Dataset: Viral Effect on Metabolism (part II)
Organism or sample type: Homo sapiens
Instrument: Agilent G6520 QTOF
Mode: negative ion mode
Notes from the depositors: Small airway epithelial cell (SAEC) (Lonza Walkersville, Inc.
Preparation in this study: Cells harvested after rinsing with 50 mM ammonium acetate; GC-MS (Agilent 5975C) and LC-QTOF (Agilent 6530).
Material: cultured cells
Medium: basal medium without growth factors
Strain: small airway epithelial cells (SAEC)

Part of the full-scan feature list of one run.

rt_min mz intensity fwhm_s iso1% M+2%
9.64 145.033 1.3e3 95 - -
9.65 446.270 1.6e3 19 - -
9.65 237.094 1.5e3 12 - -
9.65 435.278 1.3e3 11 - -
9.67 194.987 1.6e3 34 - -
9.67 530.276 1.5e3 6 - -
9.67 254.026 1.3e3 14 - -
9.67 237.090 1.2e3 9 - -
9.67 195.043 1.2e3 8 - -
9.69 435.270 1.6e3 58 - -
9.69 565.333 1.2e3 41 - -
9.70 781.470 1.4e3 423 - -
9.70 647.362 1.4e3 43 - -
9.72 487.278 1.8e3 12 - -
9.72 494.294 1.7e3 78 - -
9.72 156.987 1.4e3 13 - -
9.74 418.255 2.0e3 9 - -
9.74 347.220 1.4e3 7 - -
9.75 128.036 1.6e3 18 - -
9.75 116.999 1.3e3 28 - -
9.77 156.955 2.0e3 13 - -
9.77 513.285 1.5e3 13 - -
9.77 515.285 1.3e3 8 - -
9.77 195.039 1.3e3 16 - -
9.77 503.280 1.3e3 25 - -
9.79 234.049 1.8e3 71 - -
9.79 287.042 1.3e3 9 - -
9.80 377.192 1.4e3 27 - -
9.80 344.994 1.4e3 17 - -
9.80 352.038 1.2e3 56 - -
9.82 261.058 2.4e3 163 - -
9.82 494.291 1.6e3 20 - -
9.82 390.135 1.2e3 24 - -
9.84 204.914 2.2e3 26 - -
9.84 311.174 1.6e3 16 - -
9.84 339.189 1.4e3 24 - -
9.84 590.348 1.3e3 142 - -
9.85 337.229 1.9e3 34 - -
9.85 383.121 1.3e3 28 - -
9.85 543.294 1.2e3 25 - -
9.85 504.244 1.2e3 8 - -
9.87 592.333 1.3e3 38 - -
9.87 431.180 1.3e3 12 - -
9.89 463.282 1.8e3 9 - -
9.89 244.987 1.2e3 35 - -
9.90 449.285 1.9e3 27 - -
9.90 287.223 1.4e3 25 - -
9.90 415.260 1.2e3 6 - -
9.92 472.251 1.7e3 12 - -
9.92 474.263 1.6e3 11 - -
9.92 476.310 1.4e3 15 - -
9.92 217.008 1.2e3 20 - -
9.94 304.170 2.3e3 81 - -
9.94 174.958 2.2e3 148 - -
9.94 391.240 2.0e3 42 - -
9.94 408.277 1.3e3 39 - -
9.95 210.917 1.7e3 161 - -
9.95 315.251 1.6e3 67 - -
9.95 514.278 1.5e3 21 - -
9.95 530.279 1.3e3 25 - -
9.95 441.110 1.2e3 22 - -
9.95 583.351 1.2e3 40 - -
9.97 271.028 2.3e3 8 - -
9.97 773.467 1.4e3 179 - -
9.97 460.280 1.2e3 16 - -
9.99 221.034 2.0e3 9 - -
9.99 254.024 1.5e3 66 - -
10.00 517.282 1.5e3 70 - -
10.02 621.353 1.5e3 46 - -
10.04 489.297 1.9e3 23 - -
10.04 277.054 1.6e3 42 - -
10.04 419.243 1.2e3 15 - -
10.04 305.037 1.2e3 9 - -
10.07 263.044 2.3e3 26 - -
10.07 472.256 1.8e3 30 - -
10.07 383.118 1.2e3 9 - -
10.09 361.191 2.0e3 96 - -
10.09 497.277 1.8e3 63 - -
10.09 369.103 1.3e3 6 - -
10.09 476.301 1.2e3 7 - -
10.10 463.281 2.0e3 10 - -
10.10 609.362 1.8e3 29 - -
10.10 263.104 1.8e3 44 - -
10.10 276.053 1.5e3 13 - -
10.10 235.001 1.4e3 73 - -
10.10 415.257 1.3e3 30 - -
10.12 498.268 1.4e3 35 - -
10.12 494.968 1.2e3 91 - -
10.12 538.320 1.2e3 64 - -
10.14 215.037 2.2e3 89 - -
10.14 564.340 1.6e3 70 - -
10.14 488.266 1.5e3 13 - -
10.14 307.020 1.4e3 22 - -
10.14 311.171 1.4e3 9 - -
10.17 311.169 1.7e3 38 - -
10.17 361.188 1.6e3 9 - -
10.17 235.109 1.2e3 41 - -
10.19 171.103 1.6e3 21 - -
10.19 317.096 1.5e3 57 - -
10.19 688.386 1.2e3 51 - -
